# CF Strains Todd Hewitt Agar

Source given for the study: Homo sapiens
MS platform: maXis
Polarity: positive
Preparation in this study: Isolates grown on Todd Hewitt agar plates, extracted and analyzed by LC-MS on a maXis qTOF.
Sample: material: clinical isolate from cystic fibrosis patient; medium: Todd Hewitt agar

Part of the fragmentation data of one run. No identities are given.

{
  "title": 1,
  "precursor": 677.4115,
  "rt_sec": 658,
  "mz": [677.4106, 606.3911, 674.4019, 200.1156, 313.1816, 51.9419, 675.4451, 261.1808, 473.2770, 607.3530, 82.9452, 511.3353, 675.3986, 276.0032, 543.4855, 607.0521, 290.1331, 675.5731],
  "relInt": [100, 28, 26, 20, 20, 17, 17, 16, 16, 16, 15, 15, 15, 14, 14, 14, 14, 14]
}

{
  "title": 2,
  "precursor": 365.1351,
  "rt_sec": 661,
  "mz": [256.2627, 279.1259, 323.1532, 312.2051, 91.9793, 183.1946, 312.3216, 313.3231, 162.0481, 324.3192, 312.3632, 164.0536, 325.1790, 233.0240, 241.0980, 199.1324],
  "relInt": [100, 89, 75, 74, 68, 68, 66, 62, 54, 52, 49, 48, 39, 38, 32, 29]
}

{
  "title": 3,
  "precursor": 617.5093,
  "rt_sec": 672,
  "mz": [615.5365, 615.5766, 617.5050, 357.1170, 162.0555, 87.0499, 157.0833, 317.1729, 570.5148, 82.9430, 176.0643, 385.1766, 486.9698, 168.0723, 233.2144, 158.9601, 174.1518, 481.1920],
  "relInt": [100, 96, 82, 78, 75, 72, 71, 71, 69, 67, 65, 64, 64, 61, 59, 58, 58, 58]
}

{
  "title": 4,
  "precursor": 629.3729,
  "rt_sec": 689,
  "mz": [629.3729, 158.9633, 543.9595, 184.8909, 625.9175, 394.9596, 356.0651, 432.9321, 294.9731, 233.0500, 311.8908, 571.2260, 222.8757, 218.9195, 427.1196, 463.9788, 625.3854, 626.9026],
  "relInt": [100, 22, 18, 15, 14, 14, 14, 14, 13, 12, 12, 12, 12, 11, 11, 11, 11, 11]
}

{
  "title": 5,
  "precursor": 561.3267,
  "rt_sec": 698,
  "mz": [561.3261, 559.3764, 359.1837, 134.0156, 145.8751, 516.3264, 559.5222, 378.4154, 149.0179, 310.3116, 557.9234, 424.3779, 503.4496, 415.4041, 515.3159, 559.4331, 114.0999, 358.1671],
  "relInt": [100, 61, 24, 22, 18, 17, 17, 16, 16, 15, 15, 15, 14, 14, 14, 14, 14, 14]
}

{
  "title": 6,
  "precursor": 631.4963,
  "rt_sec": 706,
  "mz": [474.3150, 586.4389, 530.3763, 531.3774, 587.4435, 418.2524, 532.3832, 475.3157, 588.4391, 265.1918, 120.9914, 586.5237, 398.2704, 475.3692, 162.0452, 474.1555, 133.0850, 554.3682],
  "relInt": [100, 96, 61, 54, 26, 17, 16, 13, 11, 10, 10, 10, 9, 9, 8, 8, 8, 8]
}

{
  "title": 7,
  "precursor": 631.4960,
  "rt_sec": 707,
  "mz": [530.3762, 474.3166, 586.4366, 531.3824, 475.3155, 587.4407, 418.2510, 629.5275, 226.9510, 586.2778, 476.3290, 588.4626, 590.7531, 101.0581, 177.1105, 288.1379, 339.0931, 347.7836],
  "relInt": [100, 76, 59, 55, 37, 33, 15, 8, 8, 7, 7, 7, 7, 6, 6, 6, 6, 6]
}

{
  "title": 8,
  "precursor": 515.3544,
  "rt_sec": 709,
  "mz": [515.3557, 176.0672, 162.0501, 447.3164, 155.1409, 513.3307, 176.0879, 83.0824, 513.7092, 175.0343, 159.0376, 469.3221, 180.1097, 369.3463, 458.2594, 207.1381, 252.9692, 194.0754],
  "relInt": [100, 40, 18, 14, 13, 13, 12, 11, 11, 11, 10, 10, 9, 9, 9, 9, 9, 9]
}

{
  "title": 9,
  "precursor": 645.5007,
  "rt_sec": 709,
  "mz": [608.4219, 439.1511, 176.0656, 132.1029, 346.2684, 90.9807, 243.9434, 371.1594, 501.2197, 585.3866, 423.0299, 507.4206, 609.4150, 216.9145, 643.4366, 136.0087, 633.9564, 245.1683],
  "relInt": [100, 13, 13, 9, 8, 8, 8, 7, 7, 7, 7, 7, 7, 7, 7, 7, 7, 7]
}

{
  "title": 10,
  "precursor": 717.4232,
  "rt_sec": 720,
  "mz": [497.2804, 498.2924, 717.4319, 176.0654, 447.9056, 172.1221, 523.0787, 358.9414, 430.9345, 452.3087, 522.4742, 109.0996, 218.9171, 376.9692, 461.5168, 608.4318, 229.1642, 320.8620],
  "relInt": [100, 44, 38, 14, 13, 13, 13, 12, 12, 12, 12, 12, 12, 12, 12, 12, 12, 11]
}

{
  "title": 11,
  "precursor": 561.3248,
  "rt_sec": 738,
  "mz": [559.3844, 561.3236, 559.5106, 282.2803, 515.3174, 245.0146, 226.9455, 515.4232, 521.3781, 158.9644, 453.2773, 190.0396, 90.9770, 558.4710, 93.0037, 457.2788, 111.0790, 345.1857],
  "relInt": [100, 85, 35, 27, 21, 19, 15, 15, 14, 13, 13, 13, 12, 12, 12, 12, 11, 11]
}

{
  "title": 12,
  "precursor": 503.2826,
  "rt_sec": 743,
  "mz": [503.2859, 90.9754, 162.0502, 457.2797, 399.2284, 371.1633, 501.3016, 184.8878, 501.3748, 411.2712, 107.0889, 209.1148, 176.0670, 252.8816, 403.2338, 459.2871, 162.9934, 226.9522],
  "relInt": [100, 28, 27, 25, 23, 21, 20, 20, 19, 18, 18, 17, 15, 15, 14, 14, 13, 13]
}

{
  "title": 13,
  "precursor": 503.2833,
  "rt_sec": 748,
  "mz": [503.2803, 162.0547, 457.2739, 501.3811, 216.9219, 162.0834, 212.1004, 177.0657, 456.3431, 147.0440, 458.2902, 479.3064, 501.3410, 304.3028, 202.9145, 265.0626, 439.3354, 181.9959],
  "relInt": [100, 23, 23, 19, 17, 16, 16, 14, 14, 14, 13, 13, 13, 13, 12, 12, 12, 12]
}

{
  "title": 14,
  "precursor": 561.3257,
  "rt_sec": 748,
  "mz": [561.3223, 559.3822, 559.5221, 555.1507, 218.9115, 516.3293, 453.1552, 324.9419, 162.9983, 515.3743, 256.2719, 558.3732, 216.9219, 282.2897, 184.8903, 176.0592, 515.3164, 197.9528],
  "relInt": [100, 54, 30, 19, 19, 18, 17, 17, 17, 17, 16, 16, 15, 15, 15, 15, 14, 14]
}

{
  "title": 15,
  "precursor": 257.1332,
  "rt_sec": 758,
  "mz": [175.0628, 147.0685, 146.0608, 186.0542, 188.0703, 117.0595, 146.0912, 176.0746, 159.0404, 119.0749, 186.0977, 121.0155, 202.0916, 118.0640, 122.1509, 102.0457, 130.0661, 187.0535],
  "relInt": [100, 51, 45, 29, 27, 16, 9, 9, 9, 8, 8, 8, 8, 8, 8, 8, 7, 7]
}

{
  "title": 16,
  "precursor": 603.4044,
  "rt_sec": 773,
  "mz": [537.3937, 603.4032, 539.3945, 601.4933, 538.3960, 363.1898, 601.5462, 175.0339, 530.2487, 233.1105, 334.9497, 537.4830, 562.4272, 601.1847, 601.4236, 600.9800, 536.3084, 158.9696],
  "relInt": [100, 45, 25, 22, 16, 16, 14, 13, 13, 12, 12, 12, 11, 11, 11, 11, 10, 10]
}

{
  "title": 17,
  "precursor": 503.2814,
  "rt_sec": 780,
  "mz": [503.2828, 399.2315, 457.2744, 458.2737, 501.5247, 182.0061, 437.2492, 197.1420, 242.1104, 90.9769, 190.9338, 183.0616, 227.0831, 350.1187, 457.4170, 455.3275, 463.9622, 501.3931],
  "relInt": [100, 30, 26, 16, 15, 14, 13, 12, 12, 12, 11, 11, 11, 11, 10, 10, 9, 9]
}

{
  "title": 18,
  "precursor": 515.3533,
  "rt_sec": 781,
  "mz": [515.3497, 240.1070, 143.0145, 427.2595, 511.9080, 512.3983, 133.0343, 491.5287, 513.3618, 471.3216, 513.4138, 427.3088, 513.4518, 401.2465, 493.7746],
  "relInt": [100, 16, 12, 12, 12, 11, 11, 10, 10, 9, 9, 8, 8, 7, 7]
}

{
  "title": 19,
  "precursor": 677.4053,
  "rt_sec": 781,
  "mz": [607.3901, 551.3270, 495.2637, 663.4498, 608.3917, 552.3340, 664.4514, 677.4103, 496.2715, 439.2004, 495.3267, 663.3700, 440.2063],
  "relInt": [100, 99, 78, 55, 32, 25, 20, 14, 14, 11, 4, 4, 4]
}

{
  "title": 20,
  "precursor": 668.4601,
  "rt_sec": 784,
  "mz": [665.4620, 609.3954, 553.3326, 608.3932, 610.4041, 552.3293, 157.1007, 664.4515, 666.4539, 496.2672, 638.0021, 573.3668, 200.1191, 400.2560, 351.2729, 371.2475, 650.4243, 215.1516],
  "relInt": [100, 68, 60, 49, 42, 31, 29, 27, 25, 14, 14, 13, 13, 13, 13, 13, 13, 12]
}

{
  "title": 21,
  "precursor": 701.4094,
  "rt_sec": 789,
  "mz": [226.9514, 701.4092, 362.9231, 698.9469, 294.9360, 298.0269, 633.0856, 538.8999, 148.0409, 428.9751, 200.9563, 216.9236, 430.9083, 200.9253, 217.0795, 134.0199, 428.8145, 196.0188],
  "relInt": [100, 76, 33, 28, 21, 16, 16, 14, 13, 13, 13, 13, 12, 12, 12, 12, 11, 11]
}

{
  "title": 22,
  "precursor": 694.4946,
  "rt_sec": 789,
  "mz": [607.3871, 551.3225, 608.3884, 495.2671, 663.4545, 552.3281, 664.4526, 218.9159, 362.1973, 362.9178, 226.9512, 609.3997, 439.2144, 218.9463, 691.4492, 87.0479, 346.0464, 495.3311],
  "relInt": [100, 49, 48, 35, 34, 23, 19, 18, 15, 14, 13, 11, 11, 10, 10, 9, 9, 9]
}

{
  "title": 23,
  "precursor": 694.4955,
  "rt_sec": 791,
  "mz": [607.3884, 551.3284, 663.4556, 226.9515, 552.3326, 664.4508, 495.2674, 216.9246, 158.9657, 691.4510, 200.9524, 496.2679, 608.3939, 555.9846, 355.8113, 553.3279, 313.2838, 498.1678],
  "relInt": [100, 90, 72, 65, 65, 51, 35, 32, 32, 31, 22, 18, 16, 15, 15, 15, 14, 14]
}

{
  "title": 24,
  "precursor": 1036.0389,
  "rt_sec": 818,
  "mz": [943.9905, 944.9981, 882.7897, 954.3408, 823.6227, 783.5087, 878.2358, 793.0528, 898.0406, 491.2345, 312.9423, 288.9144, 115.0382, 996.6707, 944.1454, 950.4758, 896.3614, 707.1620],
  "relInt": [100, 20, 18, 18, 16, 15, 14, 14, 12, 12, 12, 12, 12, 12, 11, 11, 11, 11]
}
